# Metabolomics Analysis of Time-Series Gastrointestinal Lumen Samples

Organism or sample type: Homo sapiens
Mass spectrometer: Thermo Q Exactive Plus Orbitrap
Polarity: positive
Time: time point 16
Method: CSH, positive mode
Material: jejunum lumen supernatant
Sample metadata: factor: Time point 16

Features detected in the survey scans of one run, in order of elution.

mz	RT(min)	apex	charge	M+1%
195.1865	12.44	3.3e5	-	-
855.7260	12.44	3.2e5	1	71
386.3838	12.44	2.0e5	-	-
415.3910	12.44	1.7e5	-	-
228.2334	12.44	1.4e5	-	-
256.2642	12.44	1.2e5	-	-
1385.2130	12.44	1.2e5	-	-
211.1944	12.45	5.9e5	-	-
478.8454	12.45	3.1e5	-	-
480.8427	12.45	2.0e5	-	-
515.4260	12.45	1.5e5	-	-
1371.1956	12.45	1.4e5	-	-
354.3130	12.45	1.4e5	-	-
457.4382	12.45	1.2e5	-	-
214.0359	12.45	7.9e5	-	-
297.2632	12.45	3.2e5	-	-
1391.3122	12.45	2.9e5	-	-
1393.3167	12.45	1.9e5	-	-
466.3816	12.45	1.3e5	-	-
155.1548	12.46	1.9e5	-	-
142.0042	12.47	4.1e5	-	-
130.1652	12.47	1.5e5	-	-
166.1597	12.47	1.3e5	-	-
214.0325	12.47	9.0e5	-	-
315.2112	12.47	6.2e5	-	-
297.2914	12.47	3.7e5	-	-
546.8333	12.47	2.5e5	-	-
1308.0900	12.47	1.9e5	1	80
391.3159	12.47	1.8e5	-	-
196.1811	12.47	1.7e5	-	-
156.1390	12.47	1.4e5	-	-
1387.2291	12.48	5.9e5	1	112
214.1441	12.48	4.3e5	-	-
214.0714	12.48	3.7e5	-	-
412.8550	12.48	2.3e5	-	-
1286.1064	12.48	2.1e5	-	-
401.3754	12.49	2.7e5	-	-
614.8212	12.49	1.5e5	-	-
228.1970	12.49	1.4e5	-	-
321.2609	12.49	1.2e5	-	-
